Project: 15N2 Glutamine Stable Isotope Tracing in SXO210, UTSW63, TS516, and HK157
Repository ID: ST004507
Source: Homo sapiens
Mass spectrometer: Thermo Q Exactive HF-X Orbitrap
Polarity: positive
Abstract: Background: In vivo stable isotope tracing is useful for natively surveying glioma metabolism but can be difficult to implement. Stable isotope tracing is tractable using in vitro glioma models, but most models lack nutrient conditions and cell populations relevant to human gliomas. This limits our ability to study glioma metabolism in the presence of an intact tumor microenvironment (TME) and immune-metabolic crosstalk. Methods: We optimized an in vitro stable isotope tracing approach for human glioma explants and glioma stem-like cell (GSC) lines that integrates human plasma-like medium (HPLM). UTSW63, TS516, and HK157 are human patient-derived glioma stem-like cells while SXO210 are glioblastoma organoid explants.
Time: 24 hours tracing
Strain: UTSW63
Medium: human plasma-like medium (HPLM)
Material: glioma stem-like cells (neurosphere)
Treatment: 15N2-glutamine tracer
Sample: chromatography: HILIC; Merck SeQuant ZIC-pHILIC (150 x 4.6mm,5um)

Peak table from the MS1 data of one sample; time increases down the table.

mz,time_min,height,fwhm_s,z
112.895,8.45,7.2e4,13,-
349.006,8.45,7.1e4,7,-
82.945,8.45,5.5e4,10,-
518.899,8.45,4.1e4,5,-
209.012,8.45,4.0e4,23,-
244.932,8.45,3.9e4,8,-
322.909,8.45,3.9e4,10,-
260.906,8.45,3.6e4,8,-
282.117,8.45,3.6e4,5,-
177.951,8.45,3.1e4,9,-
144.927,8.47,2.4e5,10,-
78.955,8.47,1.4e5,15,-
160.901,8.47,1.3e5,13,-
80.948,8.47,1.1e5,13,-
94.929,8.47,8.7e4,9,-
217.081,8.47,8.6e4,8,-
305.017,8.47,6.2e4,7,-
337.048,8.47,5.6e4,8,-
338.883,8.47,4.5e4,9,-
205.081,8.49,2.4e5,8,-
310.112,8.49,3.5e4,10,-
206.078,8.51,6.1e4,8,-
516.025,8.51,5.2e4,10,-
292.101,8.51,3.5e4,8,-
207.158,8.51,3.0e4,14,-
213.049,8.53,1.4e5,7,-
241.985,8.53,1.3e5,16,-
494.044,8.53,1.2e5,7,-
363.968,8.53,6.2e4,13,-
379.941,8.53,5.0e4,14,-
167.979,8.53,4.3e4,8,-
293.083,8.53,3.8e4,7,-
88.112,8.53,3.7e4,12,-
198.943,8.53,3.5e4,9,-
369.055,8.53,3.5e4,10,-
109.101,8.53,3.3e4,23,-
190.070,8.55,4.1e5,6,-
228.026,8.55,3.0e5,6,-
472.062,8.55,2.2e5,10,1
241.030,8.55,1.4e5,9,-
217.937,8.55,1.1e5,13,-
246.155,8.55,1.1e5,16,-
191.067,8.55,1.0e5,6,-
224.818,8.55,8.7e4,7,-
527.965,8.55,8.2e4,6,-
490.947,8.55,7.8e4,9,-
239.919,8.55,7.4e4,14,-
229.023,8.55,6.9e4,8,-
293.097,8.55,6.5e4,9,-
324.044,8.55,5.2e4,12,-
161.992,8.55,4.1e4,8,-
263.012,8.55,3.8e4,9,-
105.042,8.55,3.1e4,15,-
347.073,8.55,3.0e4,8,-
325.041,8.55,2.9e4,6,-
327.008,8.56,4.0e5,8,-
348.990,8.56,2.8e5,8,-
364.964,8.56,2.4e5,9,-
466.019,8.56,2.1e5,7,-
342.982,8.56,2.0e5,9,-
488.000,8.56,1.9e5,8,-
331.053,8.56,1.6e5,7,-
424.063,8.56,1.5e5,6,-
551.981,8.56,1.3e5,6,-
573.963,8.56,1.2e5,5,-
446.044,8.56,1.0e5,6,-
450.955,8.56,7.8e4,6,-
402.948,8.56,7.3e4,8,-
589.027,8.56,7.0e4,6,-
380.937,8.56,6.7e4,10,-
278.986,8.56,6.4e4,6,-
525.956,8.56,6.0e4,6,-
492.016,8.56,5.8e4,9,-
262.150,8.56,5.8e4,14,-
321.000,8.56,5.2e4,7,-
511.990,8.56,5.1e4,6,-
428.974,8.56,5.0e4,7,-
490.008,8.56,4.9e4,7,-
591.974,8.56,4.9e4,5,-
259.128,8.56,4.9e4,10,-
390.989,8.56,4.5e4,6,-
595.944,8.56,4.2e4,6,-
373.097,8.56,4.1e4,10,-
195.122,8.56,4.1e4,15,-
445.988,8.56,3.7e4,7,-
547.938,8.56,2.9e4,6,-
448.008,8.56,2.9e4,6,-
651.910,8.56,2.7e4,6,-
370.972,8.56,2.6e4,6,-
277.138,8.58,4.3e5,7,1
120.966,8.58,3.1e5,9,-
364.993,8.58,2.8e5,10,-
343.011,8.58,2.4e5,9,-
104.127,8.58,1.6e5,26,-
468.966,8.58,1.5e5,10,-
205.034,8.58,1.2e5,10,-
468.026,8.58,1.2e5,8,-
204.086,8.58,1.0e5,9,-
509.982,8.58,9.2e4,8,-
74.060,8.58,7.4e4,28,-
